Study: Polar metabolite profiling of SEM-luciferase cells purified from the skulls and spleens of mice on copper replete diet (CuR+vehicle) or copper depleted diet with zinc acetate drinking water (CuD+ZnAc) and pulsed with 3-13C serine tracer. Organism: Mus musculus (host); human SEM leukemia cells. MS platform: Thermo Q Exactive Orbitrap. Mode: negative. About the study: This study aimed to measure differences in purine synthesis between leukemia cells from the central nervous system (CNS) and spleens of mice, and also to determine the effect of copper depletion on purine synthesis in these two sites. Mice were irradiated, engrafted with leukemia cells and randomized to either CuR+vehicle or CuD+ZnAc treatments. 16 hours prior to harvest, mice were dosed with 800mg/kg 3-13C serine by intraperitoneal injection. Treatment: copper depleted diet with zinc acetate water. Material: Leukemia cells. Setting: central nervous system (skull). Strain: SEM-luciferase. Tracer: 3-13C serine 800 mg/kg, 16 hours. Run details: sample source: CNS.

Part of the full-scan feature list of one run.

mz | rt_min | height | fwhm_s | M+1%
127.004 | 9.70 | 7.7e6 | 29 | -
99.009 | 9.72 | 5.1e6 | 5 | -
78.959 | 9.72 | 4.1e6 | 8 | -
407.029 | 9.84 | 1.6e7 | 28 | 16
425.039 | 9.84 | 6.6e6 | 29 | 13
423.024 | 9.84 | 5.7e6 | 24 | 16
406.032 | 9.84 | 3.8e6 | 29 | -
237.989 | 9.86 | 3.8e6 | 15 | -
176.936 | 9.91 | 5.1e6 | 17 | -
96.970 | 9.93 | 4.8e7 | 15 | -
78.959 | 9.93 | 6.6e6 | 13 | -
194.947 | 9.95 | 5.4e6 | 17 | -
99.009 | 9.97 | 4.2e6 | 24 | -
377.018 | 9.99 | 3.6e6 | 12 | 10
179.056 | 10.01 | 8.5e6 | 16 | 6
333.028 | 10.05 | 3.4e6 | 13 | 12
133.015 | 10.09 | 7.6e7 | 13 | 4
115.004 | 10.09 | 9.9e6 | 17 | 5
170.994 | 10.11 | 3.9e6 | 14 | 7
445.054 | 10.16 | 8.0e6 | 13 | 13
365.037 | 10.16 | 5.5e6 | 24 | -
323.063 | 10.16 | 3.9e6 | 34 | 14
173.010 | 10.18 | 1.6e7 | 26 | -
136.033 | 10.26 | 4.2e6 | 5 | -
135.030 | 10.40 | 2.4e8 | 17 | 5
423.024 | 10.40 | 1.5e8 | 16 | 14
207.015 | 10.40 | 5.1e7 | 17 | 7
422.027 | 10.40 | 3.8e7 | 16 | -
437.020 | 10.40 | 3.2e6 | 12 | 23
111.009 | 10.42 | 7.3e6 | 15 | -
565.050 | 10.51 | 7.9e6 | 14 | -
96.970 | 10.53 | 9.9e6 | 14 | -
111.009 | 10.55 | 4.7e6 | 10 | -
379.034 | 10.57 | 3.3e6 | 27 | 16
527.959 | 10.63 | 1.6e7 | 16 | 31
263.476 | 10.63 | 1.5e7 | 15 | 25
505.990 | 10.63 | 1.1e7 | 13 | 19
128.036 | 10.63 | 7.3e6 | 21 | -
402.996 | 10.63 | 5.4e6 | 14 | 11
391.034 | 10.65 | 4.3e6 | 23 | 15
426.023 | 10.65 | 3.7e6 | 14 | -
105.019 | 10.69 | 6.1e6 | 24 | 4
363.039 | 10.69 | 5.3e6 | 20 | 16
111.009 | 10.76 | 4.1e6 | 12 | -
123.999 | 10.86 | 8.3e6 | 7 | -
128.036 | 10.86 | 6.6e6 | 14 | -
118.999 | 10.94 | 1.6e7 | 14 | 4
111.009 | 10.94 | 3.9e6 | 13 | -
198.004 | 11.15 | 1.2e7 | 59 | -
111.009 | 11.15 | 3.3e6 | 10 | -
88.988 | 11.19 | 1.7e7 | 5 | -
313.005 | 11.19 | 4.0e6 | 19 | -
267.036 | 11.21 | 5.4e6 | 15 | 9
165.041 | 11.27 | 2.8e7 | 16 | 6
209.031 | 11.27 | 1.5e7 | 16 | 6
88.988 | 11.31 | 1.0e8 | 6 | -
307.012 | 11.35 | 7.8e6 | 12 | 12
88.988 | 11.37 | 1.3e8 | 10 | 2
220.940 | 11.37 | 1.5e7 | 10 | 3
128.968 | 11.37 | 3.5e6 | 10 | 14
148.955 | 11.37 | 3.4e6 | 13 | -
210.973 | 11.41 | 4.2e6 | 15 | -
273.006 | 11.41 | 3.2e6 | 13 | 10
409.044 | 11.52 | 4.9e6 | 17 | 14
96.960 | 11.60 | 7.6e6 | 7 | -
128.036 | 11.62 | 6.0e6 | 19 | -
186.005 | 11.62 | 3.5e6 | 18 | -
135.030 | 11.64 | 6.8e6 | 5 | -
123.009 | 11.66 | 6.9e6 | 6 | -
125.025 | 11.66 | 4.5e6 | 16 | 7
111.009 | 11.66 | 4.4e6 | 9 | -
333.047 | 11.66 | 4.2e6 | 26 | -
154.015 | 11.68 | 3.9e7 | 17 | 7
96.960 | 11.68 | 6.6e6 | 34 | -
124.017 | 11.68 | 5.9e6 | 12 | 6
216.015 | 11.70 | 1.4e7 | 19 | 8
153.997 | 11.79 | 1.4e8 | 77 | -
111.009 | 11.79 | 6.2e6 | 27 | 9
123.009 | 11.79 | 5.9e6 | 12 | -
135.030 | 11.79 | 5.8e6 | 28 | -
191.020 | 11.81 | 6.8e7 | 17 | 7
504.932 | 11.81 | 4.6e6 | 13 | 26
251.962 | 11.81 | 3.4e6 | 14 | 24
482.963 | 11.81 | 3.3e6 | 13 | 12
110.991 | 11.87 | 6.7e6 | 6 | -
155.993 | 11.99 | 2.1e7 | 9 | 7
213.982 | 12.01 | 3.6e7 | 20 | 7
110.991 | 12.01 | 1.3e7 | 10 | 6
135.987 | 12.01 | 3.7e6 | 16 | -
125.002 | 12.01 | 3.7e6 | 20 | -
154.004 | 12.01 | 3.2e6 | 19 | -
197.987 | 12.03 | 9.3e8 | 21 | 7
152.989 | 12.03 | 1.1e7 | 19 | -
198.986 | 12.03 | 4.5e6 | 22 | -
151.994 | 12.03 | 3.5e6 | 20 | 10
122.991 | 12.05 | 7.8e6 | 20 | 9
153.997 | 12.07 | 4.7e8 | 17 | 6
106.996 | 12.07 | 1.1e8 | 20 | 7
123.999 | 12.07 | 6.2e7 | 20 | -
136.994 | 12.07 | 7.1e6 | 20 | -
197.980 | 12.07 | 6.5e6 | 21 | -
138.986 | 12.07 | 4.8e6 | 17 | -
139.994 | 12.07 | 4.0e6 | 20 | -
110.991 | 12.11 | 1.0e7 | 10 | -
173.009 | 12.18 | 1.8e7 | 16 | 6
111.009 | 12.18 | 5.1e6 | 5 | -
129.020 | 12.22 | 2.1e7 | 19 | 5
176.028 | 12.24 | 1.0e7 | 5 | 14
357.028 | 12.24 | 4.0e6 | 5 | -
396.961 | 12.24 | 3.6e6 | 13 | 19
96.960 | 12.24 | 3.6e6 | 9 | -
364.992 | 12.24 | 3.3e6 | 5 | -
128.036 | 12.30 | 5.8e6 | 5 | -
172.026 | 12.48 | 3.9e6 | 30 | 8
94.981 | 12.53 | 1.1e7 | 157 | -
128.036 | 12.55 | 6.1e6 | 26 | -
116.983 | 12.57 | 1.8e7 | 21 | 3
216.015 | 12.57 | 1.4e7 | 30 | -
198.004 | 12.63 | 2.1e7 | 62 | 8
312.037 | 12.63 | 3.6e6 | 19 | 14
229.959 | 12.75 | 3.2e6 | 25 | 7
189.004 | 12.85 | 1.8e7 | 14 | 6
347.027 | 12.93 | 1.4e7 | 19 | 14
127.004 | 13.02 | 3.7e6 | 62 | -
128.036 | 13.16 | 5.5e6 | 53 | -
127.004 | 13.26 | 7.1e6 | 22 | 5
106.996 | 13.57 | 4.4e6 | 46 | -
289.021 | 13.59 | 5.3e6 | 15 | 12
320.063 | 13.61 | 1.5e7 | 12 | 13
302.053 | 13.61 | 6.1e6 | 12 | 13
129.020 | 13.81 | 4.7e6 | 107 | -
347.027 | 14.00 | 5.0e6 | 19 | 13
106.996 | 14.20 | 3.7e6 | 7 | -
106.996 | 14.26 | 4.0e6 | 7 | -
106.996 | 14.37 | 3.7e6 | 9 | -
106.996 | 14.49 | 3.7e6 | 21 | -
128.036 | 14.67 | 4.8e6 | 9 | -
94.981 | 14.77 | 1.0e7 | 53 | -
128.036 | 15.08 | 4.9e6 | 14 | -
213.982 | 15.18 | 9.6e6 | 33 | 7
410.961 | 15.32 | 5.3e7 | 21 | 16
128.036 | 15.57 | 4.8e6 | 9 | -
128.036 | 15.67 | 4.4e6 | 7 | -
106.996 | 15.79 | 3.3e6 | 33 | -
94.981 | 15.81 | 9.2e6 | 9 | -
128.036 | 15.94 | 4.7e6 | 9 | -
94.981 | 15.96 | 1.0e7 | 61 | -
128.036 | 16.00 | 4.7e6 | 6 | -
363.978 | 16.12 | 4.1e6 | 20 | 15
128.036 | 16.14 | 4.5e6 | 6 | -
128.036 | 16.65 | 4.7e6 | 24 | -
